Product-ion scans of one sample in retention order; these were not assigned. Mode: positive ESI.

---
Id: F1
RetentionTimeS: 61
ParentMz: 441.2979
mz: [441.2969, 439.5089, 439.2362, 438.4956, 438.2394, 425.2976, 377.3312, 372.2146, 372.1685, 371.1632, 369.1415, 353.2410, 352.9156, 333.9485, 315.1553, 300.2870, 268.3058, 265.9800, 226.9668, 213.1243, 184.1050, 183.2095]
y: [1.000, 0.061, 0.172, 0.061, 0.147, 0.066, 0.061, 0.078, 0.055, 0.055, 0.064, 0.055, 0.077, 0.063, 0.066, 0.107, 0.066, 0.055, 0.058, 0.083, 0.066, 0.081]

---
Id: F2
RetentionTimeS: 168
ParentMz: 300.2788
mz: [300.2761, 298.1368, 292.2646, 282.1756, 282.0519, 263.7341, 263.1311, 257.2466, 242.9752, 240.9850, 239.2374, 235.0755, 220.1022, 219.0992, 215.9575, 200.1540, 192.9830, 166.0968, 162.9735, 157.0610, 155.1761, 140.1432]
y: [1.000, 0.077, 0.060, 0.054, 0.078, 0.158, 0.052, 0.083, 0.075, 0.072, 0.054, 0.052, 0.051, 0.054, 0.057, 0.055, 0.052, 0.051, 0.167, 0.069, 0.064, 0.127]

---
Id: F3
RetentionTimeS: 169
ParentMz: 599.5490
mz: [599.5466, 592.2134, 583.2054, 566.9972, 565.3113, 512.1573, 501.0302, 487.4153, 486.4325, 483.3909, 474.4709, 398.1389, 355.1623, 316.1204, 270.0886, 243.0826, 217.0910, 193.0938, 161.0546, 151.0745, 140.1418, 132.9918]
y: [1.000, 0.073, 0.098, 0.081, 0.088, 0.081, 0.073, 0.079, 0.107, 0.073, 0.070, 0.077, 0.071, 0.093, 0.073, 0.074, 0.082, 0.074, 0.077, 0.071, 0.259, 0.070]

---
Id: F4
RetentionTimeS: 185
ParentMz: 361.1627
mz: [361.1635, 344.1983, 340.1376, 327.1851, 321.0509, 317.1346, 300.1349, 282.8982, 281.1736, 278.1382, 275.1820, 272.0184, 255.0932, 251.0627, 239.1853, 226.1239, 218.0832, 192.1021, 144.0743, 128.9490, 121.0266, 105.0705]
y: [1.000, 0.093, 0.095, 0.091, 0.113, 0.154, 0.121, 0.113, 0.107, 0.099, 0.109, 0.093, 0.109, 0.093, 0.093, 0.091, 0.093, 0.093, 0.089, 0.101, 0.105, 0.089]

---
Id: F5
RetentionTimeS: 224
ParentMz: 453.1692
mz: [453.1664, 451.2043, 451.0980, 450.2893, 449.2003, 414.3650, 409.1069, 400.0598, 378.2482, 354.2031, 341.1226, 341.0932, 323.2126, 315.9899, 289.0071, 281.2742, 241.0918, 239.1611, 171.1626, 169.0833, 164.9219, 142.9326]
y: [1.000, 0.043, 0.065, 0.040, 0.055, 0.058, 0.050, 0.045, 0.051, 0.044, 0.069, 0.047, 0.045, 0.042, 0.045, 0.058, 0.046, 0.050, 0.043, 0.040, 0.040, 0.046]

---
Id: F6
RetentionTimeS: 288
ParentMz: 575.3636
mz: [435.2218, 433.1110, 344.1876, 343.1763, 328.9229, 313.1728, 310.2090, 309.2014, 307.1561, 293.2022, 292.2000, 291.7030, 291.1928, 289.1563, 288.9189, 275.0140, 273.0866, 235.1307, 219.0957, 217.0824, 208.1015, 207.0979]
y: [0.075, 0.079, 0.082, 0.123, 0.079, 0.072, 0.163, 0.181, 0.168, 0.075, 0.329, 0.068, 1.000, 0.181, 0.081, 0.073, 0.079, 0.073, 0.077, 0.123, 0.073, 0.072]

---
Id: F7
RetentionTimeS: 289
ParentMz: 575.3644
mz: [539.3909, 508.0358, 495.1276, 461.2812, 388.9597, 350.0724, 323.1252, 311.1510, 310.2047, 310.1547, 309.2721, 309.2013, 307.1565, 292.1962, 291.1929, 289.1505, 220.1103, 207.0948, 166.0946, 154.0528, 137.8485, 125.0935]
y: [0.050, 0.056, 0.046, 0.050, 0.050, 0.050, 0.056, 0.056, 0.096, 0.051, 0.045, 0.219, 0.082, 0.250, 1.000, 0.050, 0.052, 0.065, 0.063, 0.059, 0.053, 0.058]

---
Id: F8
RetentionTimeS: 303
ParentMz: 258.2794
mz: [258.2800, 256.2655, 256.0546, 253.0982, 241.1599, 240.0608, 239.1503, 204.1301, 195.1961, 195.1211, 179.9619, 165.1623, 163.1453, 151.1078, 151.0442, 149.1447, 148.9018, 141.1418, 131.1075, 129.0940, 117.0920, 112.1173]
y: [1.000, 0.091, 0.069, 0.058, 0.107, 0.057, 0.059, 0.065, 0.058, 0.057, 0.071, 0.062, 0.071, 0.066, 0.059, 0.069, 0.062, 0.061, 0.059, 0.077, 0.065, 0.065]

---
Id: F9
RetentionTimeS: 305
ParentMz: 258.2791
mz: [258.2777, 256.2615, 241.0731, 239.1549, 238.2539, 238.2324, 229.0637, 215.2010, 209.1019, 207.1753, 194.9097, 191.0858, 189.1635, 187.1746, 181.9912, 179.9591, 170.9257, 165.1290, 137.1321, 111.0785, 108.0848, 98.0714]
y: [1.000, 0.161, 0.080, 0.083, 0.066, 0.089, 0.070, 0.061, 0.095, 0.064, 0.069, 0.060, 0.124, 0.061, 0.078, 0.078, 0.060, 0.069, 0.067, 0.058, 0.061, 0.060]

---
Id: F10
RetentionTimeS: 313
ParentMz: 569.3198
mz: [567.3152, 543.9523, 514.2261, 457.7859, 393.8413, 390.1963, 373.1628, 369.1484, 354.0450, 347.9931, 346.8691, 313.1478, 296.1861, 292.7776, 291.1711, 284.9302, 266.1288, 235.0723, 225.0596, 218.9303, 179.0601, 167.0317]
y: [0.898, 0.627, 0.593, 0.610, 0.593, 0.627, 0.627, 0.678, 0.864, 0.729, 0.678, 0.610, 0.644, 0.610, 0.678, 0.593, 1.000, 0.627, 0.746, 0.763, 0.797, 0.864]

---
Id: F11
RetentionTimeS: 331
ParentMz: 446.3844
mz: [446.3825, 442.1876, 427.2883, 418.8088, 383.2734, 383.1526, 377.1689, 372.2338, 371.1479, 365.1526, 356.9576, 339.9398, 327.0271, 319.1498, 268.0451, 259.0664, 232.9811, 219.0928, 186.0843, 163.0994, 144.0984, 102.0750]
y: [1.000, 0.044, 0.039, 0.040, 0.034, 0.040, 0.034, 0.049, 0.040, 0.049, 0.043, 0.044, 0.049, 0.034, 0.044, 0.040, 0.040, 0.039, 0.042, 0.049, 0.035, 0.045]

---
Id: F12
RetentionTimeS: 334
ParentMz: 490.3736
mz: [490.3737, 488.2435, 487.9269, 487.3160, 471.3381, 453.3397, 431.2537, 418.2799, 417.3076, 401.8573, 401.1555, 384.1432, 359.2403, 359.2101, 281.1075, 277.2135, 259.2012, 226.9572, 155.0030, 144.0938, 121.9724, 104.1095]
y: [1.000, 0.075, 0.066, 0.066, 0.071, 0.076, 0.071, 0.068, 0.068, 0.065, 0.066, 0.086, 0.075, 0.075, 0.093, 0.088, 0.081, 0.073, 0.080, 0.061, 0.061, 0.196]

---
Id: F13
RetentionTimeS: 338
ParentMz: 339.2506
mz: [339.2506, 337.2782, 337.2318, 337.0988, 336.2474, 323.2554, 319.2174, 293.2037, 292.9213, 279.2849, 259.2811, 257.9337, 242.1249, 235.1247, 224.8810, 200.9548, 189.1703, 175.0537, 159.1175, 147.0641, 125.0934, 113.0992]
y: [1.000, 0.085, 0.481, 0.080, 0.056, 0.055, 0.058, 0.055, 0.052, 0.052, 0.056, 0.073, 0.058, 0.053, 0.050, 0.053, 0.068, 0.055, 0.080, 0.059, 0.059, 0.059]

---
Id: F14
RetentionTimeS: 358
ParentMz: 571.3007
mz: [571.3011, 569.3147, 569.2094, 568.3407, 568.2872, 560.8439, 530.8412, 515.3017, 514.7055, 499.2812, 482.2978, 459.1717, 435.0972, 331.2950, 330.9401, 301.1256, 271.1593, 269.1497, 229.1118, 200.1008, 186.0843, 151.1125]
y: [1.000, 0.232, 0.063, 0.087, 0.063, 0.063, 0.065, 0.087, 0.093, 0.093, 0.067, 0.070, 0.070, 0.070, 0.077, 0.065, 0.086, 0.079, 0.076, 0.117, 0.125, 0.094]

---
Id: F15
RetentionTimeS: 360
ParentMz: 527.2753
mz: [527.2735, 525.2851, 525.1849, 517.3286, 495.2876, 472.3586, 468.1334, 461.9830, 458.7120, 448.1005, 423.7850, 414.6612, 333.2292, 327.9280, 289.1901, 261.1371, 257.1164, 241.2094, 235.1189, 177.1139, 146.0956, 122.0934]
y: [1.000, 0.198, 0.090, 0.081, 0.075, 0.078, 0.078, 0.078, 0.075, 0.089, 0.073, 0.083, 0.084, 0.078, 0.087, 0.075, 0.086, 0.098, 0.086, 0.078, 0.087, 0.081]

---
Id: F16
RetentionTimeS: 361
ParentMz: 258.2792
mz: [258.2791, 256.2994, 256.2565, 249.1089, 246.1336, 225.9301, 219.0990, 215.1955, 208.9037, 207.1756, 197.1364, 186.9272, 185.2168, 179.9593, 179.0341, 175.1514, 165.1686, 161.1130, 113.1333, 109.0637, 95.0878, 81.9888]
y: [1.000, 0.482, 0.035, 0.031, 0.035, 0.029, 0.033, 0.031, 0.027, 0.028, 0.033, 0.033, 0.042, 0.030, 0.027, 0.031, 0.041, 0.030, 0.032, 0.030, 0.028, 0.044]

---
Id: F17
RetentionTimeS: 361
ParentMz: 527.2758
mz: [527.2729, 525.2885, 505.7646, 504.9459, 482.4779, 470.1941, 456.2006, 445.1563, 444.9757, 443.1691, 425.2695, 330.1772, 324.1546, 295.8789, 284.9682, 276.1146, 226.2233, 142.0632, 139.0336, 133.0862]
y: [1.000, 0.207, 0.090, 0.080, 0.104, 0.080, 0.096, 0.084, 0.078, 0.096, 0.096, 0.070, 0.086, 0.068, 0.072, 0.070, 0.074, 0.094, 0.082, 0.098]

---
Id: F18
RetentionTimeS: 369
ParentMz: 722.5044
mz: [722.5008, 720.4791, 719.4921, 705.4838, 659.9766, 646.3804, 641.3505, 621.2684, 565.2599, 503.1758, 447.9113, 445.2523, 420.1846, 367.2283, 290.0738, 247.2048, 231.0924, 228.0738, 150.0990, 147.0810]
y: [1.000, 0.244, 0.327, 0.185, 0.268, 0.214, 0.244, 0.250, 0.244, 0.250, 0.179, 0.262, 0.179, 0.208, 0.280, 0.226, 0.214, 0.232, 0.327, 0.322]

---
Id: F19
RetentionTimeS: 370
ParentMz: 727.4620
mz: [727.4567, 724.5038, 723.5042, 641.3454, 638.1886, 607.4556, 530.8503, 522.3281, 484.2534, 417.0794, 397.0596, 395.2137, 389.2696, 378.1550, 362.2867, 360.2855, 304.1343, 297.2493, 273.1555, 261.8382, 184.0617, 165.0701]
y: [1.000, 0.029, 0.038, 0.031, 0.024, 0.021, 0.020, 0.020, 0.024, 0.019, 0.023, 0.020, 0.022, 0.019, 0.019, 0.026, 0.020, 0.019, 0.020, 0.019, 0.020, 0.019]

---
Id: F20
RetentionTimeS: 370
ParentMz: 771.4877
mz: [771.4838, 767.5532, 597.8063, 547.3982, 509.2654, 498.8720, 457.2886, 414.1297, 375.1907, 359.2247, 356.9312, 335.2772, 331.1972, 248.1982, 237.1492, 226.9546, 224.0132, 223.1353, 209.0961, 172.0985, 147.0036, 146.9457]
y: [1.000, 0.046, 0.040, 0.040, 0.039, 0.044, 0.042, 0.040, 0.062, 0.039, 0.050, 0.050, 0.039, 0.049, 0.043, 0.047, 0.042, 0.043, 0.039, 0.046, 0.040, 0.042]

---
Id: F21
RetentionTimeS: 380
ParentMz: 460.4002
mz: [460.3990, 441.3147, 419.1788, 357.1948, 353.1963, 315.1855, 314.6717, 310.0707, 291.2309, 270.0987, 245.1040, 236.1452, 236.1054, 219.0929, 214.8130, 211.0781, 200.1037, 195.0376, 162.1199, 144.0998, 127.0376, 111.0450]
y: [1.000, 0.063, 0.085, 0.041, 0.036, 0.067, 0.037, 0.033, 0.041, 0.037, 0.044, 0.038, 0.048, 0.041, 0.037, 0.044, 0.039, 0.044, 0.041, 0.045, 0.037, 0.033]

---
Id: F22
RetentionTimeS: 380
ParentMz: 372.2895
mz: [372.2892, 354.2706, 331.1866, 275.2221, 274.2101, 274.1798, 258.1898, 256.1660, 246.1969, 245.0604, 230.1857, 228.1310, 221.1303, 218.1881, 133.0884, 122.1240, 122.0970, 106.0741, 105.0700, 95.0860, 91.0549, 71.9505]
y: [1.000, 0.079, 0.079, 0.084, 0.093, 0.183, 0.091, 0.097, 0.091, 0.079, 0.080, 0.086, 0.080, 0.130, 0.077, 0.088, 0.428, 0.099, 0.360, 0.104, 0.080, 0.095]

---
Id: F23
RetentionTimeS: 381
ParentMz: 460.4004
mz: [460.4011, 458.3348, 457.5368, 442.3238, 441.3181, 440.2823, 424.7734, 419.1861, 394.2788, 389.7225, 379.6864, 377.3322, 377.2317, 345.9076, 327.9283, 315.1761, 247.2029, 242.9673, 236.1487, 220.1138, 190.1465, 89.0588]
y: [1.000, 0.016, 0.008, 0.013, 0.017, 0.007, 0.007, 0.019, 0.007, 0.007, 0.008, 0.007, 0.008, 0.008, 0.008, 0.014, 0.008, 0.007, 0.014, 0.007, 0.007, 0.007]

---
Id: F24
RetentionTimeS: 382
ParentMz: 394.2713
mz: [394.2729, 392.2390, 392.1741, 369.8578, 341.2005, 335.1945, 295.1642, 271.1502, 263.1285, 239.1154, 229.0733, 211.1508, 207.0961, 199.1107, 183.0941, 171.1135, 167.1560, 133.1024, 133.0678, 121.0971, 119.0848, 117.0254]
y: [1.000, 0.041, 0.066, 0.051, 0.056, 0.054, 0.057, 0.056, 0.104, 0.069, 0.059, 0.053, 0.106, 0.054, 0.059, 0.053, 0.072, 0.062, 0.079, 0.062, 0.091, 0.062]

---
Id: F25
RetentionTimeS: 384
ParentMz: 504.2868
mz: [504.2846, 502.3854, 493.7429, 486.3517, 485.3448, 457.2893, 443.3230, 442.1086, 421.3180, 419.1923, 380.4542, 301.1675, 295.2014, 285.1328, 280.8773, 255.2274, 202.0116, 177.1165, 175.1013, 156.0753, 133.0883, 127.1566]
y: [1.000, 0.122, 0.131, 0.163, 0.222, 0.096, 0.102, 0.109, 0.094, 0.098, 0.094, 0.102, 0.102, 0.122, 0.098, 0.098, 0.096, 0.094, 0.102, 0.089, 0.089, 0.118]

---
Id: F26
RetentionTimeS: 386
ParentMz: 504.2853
mz: [504.2851, 502.3326, 501.3438, 487.3423, 467.7930, 424.1208, 417.1205, 388.8579, 368.1330, 359.1980, 347.2557, 341.2036, 334.1343, 292.2424, 282.1127, 243.1202, 177.1138, 165.0907, 149.0985, 147.0811, 133.0863, 128.9493]
y: [1.000, 0.063, 0.051, 0.034, 0.034, 0.034, 0.043, 0.034, 0.042, 0.034, 0.035, 0.035, 0.039, 0.040, 0.037, 0.034, 0.046, 0.033, 0.034, 0.036, 0.039, 0.050]

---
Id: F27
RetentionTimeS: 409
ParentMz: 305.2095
mz: [305.2097, 303.2287, 303.1047, 268.8312, 267.2118, 257.1960, 246.8615, 243.9402, 216.8832, 211.1446, 204.1500, 199.1695, 186.0790, 175.1434, 170.1071, 169.1015, 154.0924, 146.0979, 119.0817, 111.1185, 111.0828, 92.1292]
y: [1.000, 0.092, 0.032, 0.041, 0.033, 0.036, 0.032, 0.039, 0.033, 0.037, 0.033, 0.085, 0.036, 0.033, 0.033, 0.037, 0.048, 0.032, 0.035, 0.033, 0.044, 0.034]

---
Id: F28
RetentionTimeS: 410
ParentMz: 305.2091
mz: [305.2090, 303.2310, 303.1880, 303.1422, 286.2227, 257.1948, 239.1811, 237.1194, 232.1619, 201.1667, 183.1208, 179.9833, 178.9089, 173.1343, 154.0727, 145.1037, 143.0898, 133.0977, 128.9764, 109.1032, 105.0646, 103.0406]
y: [1.000, 0.074, 0.028, 0.031, 0.030, 0.064, 0.042, 0.034, 0.037, 0.030, 0.029, 0.033, 0.031, 0.035, 0.031, 0.037, 0.031, 0.064, 0.036, 0.031, 0.034, 0.037]

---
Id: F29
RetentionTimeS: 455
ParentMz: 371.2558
mz: [371.2556, 369.3492, 369.2694, 369.2000, 368.2293, 367.2256, 344.1666, 329.1443, 325.1880, 325.0516, 313.8998, 312.9590, 301.3167, 297.2607, 296.9177, 295.8897, 266.1594, 227.1197, 166.0566, 158.9631, 142.9805, 107.0798]
y: [1.000, 0.119, 0.075, 0.064, 0.066, 0.105, 0.064, 0.053, 0.053, 0.056, 0.058, 0.054, 0.068, 0.061, 0.062, 0.054, 0.056, 0.067, 0.070, 0.061, 0.053, 0.059]

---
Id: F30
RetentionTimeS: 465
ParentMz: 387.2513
mz: [387.2512, 385.3009, 385.2326, 371.2203, 370.2465, 369.2395, 300.1699, 299.1607, 298.1568, 290.1492, 275.1621, 273.1486, 261.1454, 260.1652, 259.1635, 258.1574, 257.1472, 221.1174, 218.1321, 217.1198, 181.0828, 178.0984]
y: [0.504, 0.090, 0.105, 0.076, 0.184, 0.162, 0.163, 0.678, 0.133, 0.070, 0.184, 0.099, 0.068, 0.076, 0.263, 1.000, 0.150, 0.187, 0.121, 0.447, 0.094, 0.100]

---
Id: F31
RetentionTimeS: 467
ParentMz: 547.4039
mz: [547.3995, 529.3940, 466.3394, 452.2218, 416.2595, 355.2230, 329.1931, 312.1913, 311.1884, 300.8326, 294.1833, 293.1787, 287.1528, 277.1772, 256.2299, 255.2433, 249.7815, 243.8999, 227.0922, 179.1086, 171.1315, 146.0619]
y: [0.316, 0.064, 0.070, 0.076, 0.067, 0.062, 0.071, 0.170, 0.540, 0.071, 0.269, 1.000, 0.082, 0.073, 0.074, 0.073, 0.065, 0.064, 0.085, 0.076, 0.076, 0.071]

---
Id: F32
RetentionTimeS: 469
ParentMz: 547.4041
mz: [547.4025, 545.3577, 529.3526, 442.3805, 402.3242, 329.2021, 319.8154, 312.1958, 311.1885, 309.1953, 299.1950, 295.2082, 294.1796, 293.2159, 293.1779, 282.2398, 273.1000, 246.2178, 245.1135, 171.1393, 132.0710, 109.1032]
y: [0.405, 0.069, 0.074, 0.059, 0.070, 0.076, 0.056, 0.151, 0.428, 0.068, 0.068, 0.059, 0.247, 0.048, 1.000, 0.057, 0.048, 0.051, 0.054, 0.052, 0.048, 0.052]

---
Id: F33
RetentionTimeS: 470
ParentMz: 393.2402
mz: [393.2402, 391.2865, 390.3087, 375.3120, 362.2075, 352.2020, 337.3214, 327.1100, 325.1584, 323.1625, 317.0061, 316.1703, 311.2739, 311.1874, 294.1796, 267.1174, 265.2471, 261.1497, 249.2531, 227.2000, 168.9953, 95.0868]
y: [1.000, 0.132, 0.142, 0.073, 0.071, 0.086, 0.064, 0.070, 0.071, 0.068, 0.080, 0.067, 0.074, 0.071, 0.105, 0.064, 0.070, 0.067, 0.067, 0.077, 0.064, 0.062]

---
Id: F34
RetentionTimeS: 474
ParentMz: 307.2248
mz: [307.2257, 305.2484, 305.2051, 305.1554, 292.2918, 291.2957, 287.1697, 264.1367, 263.0703, 261.2400, 189.0392, 161.1256, 141.0733, 137.1299, 107.0857]
y: [1.000, 0.066, 0.050, 0.415, 0.051, 0.075, 0.045, 0.073, 0.071, 0.055, 0.048, 0.053, 0.066, 0.050, 0.065]

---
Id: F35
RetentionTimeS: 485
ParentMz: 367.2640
mz: [367.2643, 365.2636, 365.1061, 363.2041, 345.2481, 342.0457, 328.2159, 328.0392, 327.2287, 305.2669, 304.2740, 303.2645, 259.2426, 249.0393, 226.9509, 200.9463, 184.8862, 171.1182, 151.1100, 144.9789, 111.0806, 95.0848]
y: [1.000, 0.144, 0.068, 0.069, 0.066, 0.065, 0.065, 0.063, 0.100, 0.071, 0.136, 0.263, 0.062, 0.069, 0.071, 0.065, 0.066, 0.142, 0.066, 0.060, 0.062, 0.066]

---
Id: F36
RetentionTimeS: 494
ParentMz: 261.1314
mz: [261.1313, 259.2802, 259.1528, 259.1158, 259.0758, 254.1565, 245.2261, 237.0021, 231.8674, 223.0936, 216.1098, 206.1194, 162.9774, 147.0833, 143.9932, 140.9265, 133.0998, 132.9896, 128.9536, 107.9668]
y: [1.000, 0.231, 0.093, 0.084, 0.054, 0.071, 0.101, 0.076, 0.064, 0.061, 0.076, 0.083, 0.090, 0.066, 0.076, 0.069, 0.073, 0.059, 0.093, 0.076]

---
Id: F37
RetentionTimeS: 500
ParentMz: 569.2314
mz: [569.2279, 567.3484, 566.3580, 548.4557, 517.3458, 470.2450, 466.2183, 442.3590, 435.1719, 433.8651, 362.9256, 320.1211, 291.1917, 288.9189, 288.8445, 266.1552, 261.1463, 242.0257, 231.0892, 227.1998, 226.9514, 107.0856]
y: [1.000, 0.055, 0.048, 0.052, 0.052, 0.050, 0.048, 0.050, 0.049, 0.050, 0.096, 0.055, 0.074, 0.053, 0.047, 0.056, 0.056, 0.054, 0.054, 0.050, 0.077, 0.060]

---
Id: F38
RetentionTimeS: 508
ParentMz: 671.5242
mz: [668.3837, 533.3486, 356.2853, 355.2775, 354.2757, 348.3099, 348.2549, 347.2529, 347.1557, 344.2804, 339.2857, 337.2266, 335.2559, 306.8690, 291.1971, 283.2639, 253.1426, 226.9512, 175.1329, 155.0749, 149.0549, 98.9683]
y: [0.050, 0.057, 0.085, 0.195, 0.404, 0.052, 0.320, 1.000, 0.056, 0.052, 0.114, 0.045, 0.050, 0.042, 0.046, 0.042, 0.051, 0.042, 0.054, 0.050, 0.045, 0.047]

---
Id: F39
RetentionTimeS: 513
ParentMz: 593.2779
mz: [593.2729, 577.5158, 576.2634, 565.2892, 534.2571, 533.2508, 525.2899, 492.2524, 462.2614, 460.2269, 432.2094, 414.1995, 403.9911, 398.9148, 387.0299, 327.1596, 322.1584, 271.0713, 254.8811, 202.1277, 198.1857, 133.1024]
y: [1.000, 0.080, 0.092, 0.115, 0.139, 0.281, 0.080, 0.115, 0.076, 0.124, 0.119, 0.076, 0.076, 0.078, 0.076, 0.083, 0.085, 0.080, 0.092, 0.085, 0.083, 0.092]

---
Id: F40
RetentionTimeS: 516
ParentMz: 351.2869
mz: [351.2864, 349.1810, 349.1348, 334.2688, 331.3078, 318.1695, 312.2931, 311.2950, 295.2799, 294.3094, 293.2860, 275.2684, 274.2226, 259.8552, 259.2428, 245.2350, 232.1799, 227.2060, 220.0602, 191.0942, 167.0656, 152.1149]
y: [1.000, 0.309, 0.052, 0.050, 0.059, 0.072, 0.051, 0.058, 0.047, 0.058, 0.051, 0.053, 0.047, 0.051, 0.064, 0.050, 0.047, 0.049, 0.074, 0.047, 0.050, 0.066]

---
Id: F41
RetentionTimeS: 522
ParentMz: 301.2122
mz: [301.2093, 276.2648, 259.2543, 259.1278, 258.2498, 257.2475, 257.0297, 249.0173, 240.2404, 239.2364, 221.2278, 215.1805, 210.0209, 207.1723, 199.1025, 173.1523, 154.1664, 145.1131, 141.0896, 139.1131, 123.1135, 97.1021]
y: [1.000, 0.050, 0.190, 0.057, 0.707, 0.215, 0.053, 0.045, 0.049, 0.045, 0.052, 0.053, 0.045, 0.048, 0.045, 0.055, 0.050, 0.063, 0.059, 0.045, 0.057, 0.103]

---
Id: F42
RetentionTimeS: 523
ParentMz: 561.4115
mz: [561.4105, 559.3491, 559.1274, 558.3917, 553.9421, 413.2923, 395.2143, 392.0553, 379.2904, 317.2544, 305.1839, 303.2188, 302.2113, 301.2076, 293.2282, 291.1917, 287.1527, 275.1893, 267.1533, 182.1606, 119.0861, 110.1221]
y: [1.000, 0.116, 0.092, 0.055, 0.050, 0.048, 0.049, 0.054, 0.063, 0.068, 0.054, 0.086, 0.182, 0.081, 0.059, 0.223, 0.077, 0.047, 0.055, 0.047, 0.055, 0.059]

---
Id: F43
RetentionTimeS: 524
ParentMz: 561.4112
mz: [561.4115, 559.3980, 559.3610, 559.3002, 559.1318, 558.8532, 558.5709, 558.3881, 542.8271, 439.2011, 373.0913, 301.2135, 293.2148, 291.1919, 288.9350, 284.2632, 267.2056, 251.9757, 218.9312, 212.9272, 171.1160, 139.1158]
y: [1.000, 0.188, 0.096, 0.068, 0.819, 0.062, 0.056, 0.060, 0.062, 0.059, 0.072, 0.099, 0.056, 0.153, 0.059, 0.066, 0.072, 0.058, 0.063, 0.058, 0.063, 0.075]

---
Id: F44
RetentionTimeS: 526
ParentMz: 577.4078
mz: [577.4086, 575.4206, 560.4348, 475.3219, 475.2872, 391.2402, 378.2447, 372.8797, 325.1658, 307.2238, 304.9024, 294.1560, 293.1391, 291.1896, 277.1739, 237.1056, 233.1181, 191.1383, 173.1395, 169.9437, 165.7999, 153.0714]
y: [1.000, 0.162, 0.094, 0.110, 0.098, 0.108, 0.112, 0.102, 0.098, 0.098, 0.098, 0.108, 0.158, 0.529, 0.094, 0.106, 0.175, 0.096, 0.117, 0.137, 0.098, 0.098]

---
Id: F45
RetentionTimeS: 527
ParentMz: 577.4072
mz: [577.4055, 573.8613, 560.3950, 559.3946, 435.2979, 434.2997, 433.2908, 391.2407, 377.2269, 363.2147, 350.2086, 333.2286, 306.8860, 304.1690, 293.1324, 292.1942, 291.1926, 248.1450, 237.1029, 221.1143, 168.9641, 97.0628]
y: [1.000, 0.039, 0.045, 0.074, 0.043, 0.074, 0.114, 0.047, 0.078, 0.127, 0.041, 0.037, 0.060, 0.038, 0.081, 0.072, 0.266, 0.040, 0.035, 0.105, 0.036, 0.039]

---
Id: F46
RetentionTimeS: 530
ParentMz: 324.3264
mz: [324.3265, 322.2861, 322.1575, 286.3083, 283.2650, 279.2318, 265.2544, 265.1495, 263.2667, 261.2169, 257.0999, 248.0195, 247.2381, 237.2257, 227.2147, 213.1997, 212.1925, 199.1699, 170.1588, 158.9650, 141.9798, 125.0978]
y: [1.000, 0.014, 0.015, 0.027, 0.016, 0.015, 0.035, 0.016, 0.015, 0.017, 0.022, 0.018, 0.019, 0.017, 0.017, 0.016, 0.020, 0.016, 0.016, 0.015, 0.017, 0.019]

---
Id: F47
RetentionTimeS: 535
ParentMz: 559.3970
mz: [559.3947, 557.3646, 537.0007, 498.4293, 493.8101, 430.3251, 390.2218, 365.1004, 292.2004, 291.1940, 289.1770, 278.1825, 272.2034, 252.2066, 220.9296, 216.9247, 212.1266, 189.1216, 181.0827, 174.1232, 158.9663, 154.0088]
y: [1.000, 0.078, 0.078, 0.069, 0.066, 0.100, 0.067, 0.071, 0.075, 0.521, 0.073, 0.102, 0.075, 0.069, 0.076, 0.089, 0.073, 0.080, 0.073, 0.066, 0.171, 0.089]

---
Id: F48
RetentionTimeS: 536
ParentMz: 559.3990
mz: [559.3946, 557.3095, 556.3066, 525.7997, 498.2141, 460.4347, 427.8746, 424.8951, 406.1690, 376.3226, 372.2412, 359.2736, 352.9004, 345.7510, 305.1729, 292.1995, 291.1905, 288.9179, 220.9310, 188.1095, 166.0892, 142.9419]
y: [1.000, 0.060, 0.055, 0.028, 0.038, 0.031, 0.033, 0.052, 0.037, 0.030, 0.041, 0.059, 0.030, 0.029, 0.029, 0.071, 0.110, 0.041, 0.039, 0.033, 0.030, 0.032]

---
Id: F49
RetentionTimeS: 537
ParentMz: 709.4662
mz: [709.4623, 646.6479, 646.2633, 644.4886, 528.8069, 517.3772, 515.8663, 507.2595, 423.2721, 411.0773, 393.2258, 360.8863, 323.8959, 319.2314, 313.1761, 311.2805, 302.2213, 301.1842, 259.1046, 252.9015, 191.1379, 174.1252]
y: [1.000, 0.075, 0.088, 0.062, 0.072, 0.066, 0.069, 0.066, 0.091, 0.075, 0.066, 0.067, 0.061, 0.074, 0.070, 0.066, 0.070, 0.062, 0.093, 0.064, 0.085, 0.072]

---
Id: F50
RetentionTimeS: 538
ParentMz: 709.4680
mz: [709.4628, 706.4975, 705.4346, 667.4240, 648.3185, 641.3290, 611.4937, 506.2645, 504.3228, 398.3173, 397.3249, 373.2245, 361.2566, 341.0667, 339.1581, 278.1713, 238.9698, 216.1301, 175.1297, 171.1180, 162.1347, 147.1072]
y: [1.000, 0.058, 0.053, 0.087, 0.047, 0.046, 0.046, 0.050, 0.046, 0.052, 0.051, 0.047, 0.049, 0.064, 0.047, 0.047, 0.056, 0.056, 0.053, 0.054, 0.050, 0.058]

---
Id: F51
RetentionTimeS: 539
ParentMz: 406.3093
mz: [406.3072, 404.7067, 404.3563, 404.2544, 385.2592, 375.7247, 370.6841, 361.1210, 339.2312, 321.2154, 315.2260, 287.2334, 283.6925, 250.1682, 233.8568, 223.8584, 221.1568, 187.1447, 150.0282]
y: [1.000, 0.069, 0.054, 0.068, 0.068, 0.073, 0.065, 0.056, 0.063, 0.060, 0.054, 0.076, 0.079, 0.074, 0.054, 0.073, 0.056, 0.068, 0.062]

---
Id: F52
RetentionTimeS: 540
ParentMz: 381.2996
mz: [381.2982, 373.2947, 367.2057, 365.3698, 364.3129, 341.1866, 335.2303, 301.1502, 256.0578, 239.2351, 236.1483, 232.1284, 226.9422, 213.1884, 211.0261, 197.1642, 177.0789, 149.1302, 127.0399, 109.1001, 105.0973, 105.0707]
y: [1.000, 0.093, 0.076, 0.078, 0.076, 0.101, 0.070, 0.093, 0.105, 0.074, 0.086, 0.093, 0.095, 0.097, 0.078, 0.095, 0.082, 0.080, 0.095, 0.177, 0.093, 0.097]

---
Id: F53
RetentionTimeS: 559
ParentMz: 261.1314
mz: [261.1310, 259.2783, 259.1104, 259.0721, 259.0371, 258.2827, 244.2038, 238.1429, 161.9954, 145.0721, 111.8768]
y: [1.000, 0.107, 0.074, 0.095, 0.043, 0.034, 0.039, 0.056, 0.053, 0.052, 0.050]

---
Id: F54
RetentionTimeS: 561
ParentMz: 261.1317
mz: [261.1290, 259.2816, 259.1557, 259.1136, 259.0850, 258.2787, 243.0762, 237.8973, 219.0983, 192.9499, 173.0840, 123.0007, 107.9667]
y: [1.000, 0.101, 0.046, 0.102, 0.072, 0.052, 0.060, 0.050, 0.060, 0.068, 0.055, 0.050, 0.049]

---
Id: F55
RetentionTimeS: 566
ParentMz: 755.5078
mz: [755.5026, 750.8217, 739.7270, 737.9688, 737.4868, 728.7310, 692.1310, 665.5026, 641.4842, 640.4727, 622.4705, 620.4256, 613.8547, 595.4627, 595.1432, 594.4730, 475.3138, 453.1531, 354.9190, 330.1914, 265.9477, 66.9213]
y: [1.000, 0.082, 0.153, 0.102, 0.100, 0.084, 0.092, 0.084, 0.102, 0.266, 0.100, 0.089, 0.086, 0.123, 0.095, 0.151, 0.094, 0.089, 0.100, 0.092, 0.082, 0.087]

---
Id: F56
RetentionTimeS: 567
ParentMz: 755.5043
mz: [755.4993, 753.5328, 712.3853, 710.3743, 684.9658, 641.4808, 640.4769, 595.4753, 594.4705, 582.0773, 524.8699, 502.7609, 499.3394, 434.2926, 398.2827, 397.2396, 303.2190, 268.8638, 266.0743, 226.9495, 201.1299, 142.9401]
y: [1.000, 0.034, 0.039, 0.031, 0.039, 0.080, 0.176, 0.044, 0.121, 0.033, 0.033, 0.035, 0.033, 0.033, 0.057, 0.047, 0.039, 0.031, 0.037, 0.052, 0.043, 0.031]

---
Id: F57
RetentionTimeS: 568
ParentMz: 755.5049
mz: [755.5004, 737.4766, 712.3958, 665.5037, 663.4632, 642.4911, 641.4741, 640.4725, 623.4695, 622.4641, 595.4822, 594.4767, 583.3744, 576.3485, 481.0053, 399.2863, 398.2797, 397.2294, 382.3023, 380.2404, 281.1841, 186.1224]
y: [1.000, 0.043, 0.041, 0.041, 0.037, 0.044, 0.120, 0.090, 0.060, 0.047, 0.075, 0.107, 0.038, 0.041, 0.048, 0.061, 0.221, 0.046, 0.062, 0.038, 0.040, 0.038]

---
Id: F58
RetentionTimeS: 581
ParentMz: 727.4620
mz: [727.4581, 725.4642, 725.4207, 725.2628, 698.1324, 696.4717, 648.9219, 609.3990, 555.9427, 542.6954, 533.3564, 524.8218, 504.3140, 407.1721, 388.7432, 309.1910, 265.9634, 252.1581, 251.2014, 226.9506, 195.1039, 178.1080]
y: [1.000, 0.109, 0.125, 0.112, 0.093, 0.119, 0.102, 0.100, 0.095, 0.100, 0.144, 0.098, 0.093, 0.095, 0.098, 0.096, 0.186, 0.096, 0.095, 0.132, 0.098, 0.114]

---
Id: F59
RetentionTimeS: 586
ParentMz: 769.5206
mz: [769.5184, 766.5225, 764.9922, 762.6564, 655.4918, 654.4906, 637.6176, 608.4805, 498.9000, 468.2976, 430.9115, 397.2433, 386.2336, 362.9262, 318.8770, 274.8695, 251.2056, 244.1676, 226.9515, 214.1372, 209.1399, 137.1068]
y: [1.000, 0.040, 0.027, 0.024, 0.042, 0.119, 0.027, 0.076, 0.069, 0.025, 0.076, 0.025, 0.023, 0.031, 0.028, 0.036, 0.023, 0.029, 0.112, 0.025, 0.028, 0.024]

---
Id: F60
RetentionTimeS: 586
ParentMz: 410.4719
mz: [410.4695, 408.3331, 393.7545, 389.3376, 381.3248, 364.3857, 336.3468, 289.2108, 278.1692, 235.2473, 231.0869, 215.1432, 212.1410, 207.9155, 183.1130, 171.0120, 147.1151]
y: [1.000, 0.088, 0.095, 0.080, 0.078, 0.093, 0.086, 0.097, 0.103, 0.073, 0.091, 0.093, 0.134, 0.112, 0.075, 0.097, 0.099]

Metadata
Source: Cyanobacteria
Acquired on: maXis
Study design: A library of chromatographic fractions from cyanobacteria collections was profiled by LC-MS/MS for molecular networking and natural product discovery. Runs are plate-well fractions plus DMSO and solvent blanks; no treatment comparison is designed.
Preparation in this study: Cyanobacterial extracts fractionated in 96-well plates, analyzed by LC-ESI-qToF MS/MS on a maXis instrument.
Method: LC-ESI-qToF MS/MS, maXis
Title: Cyanobacteria
MassIVE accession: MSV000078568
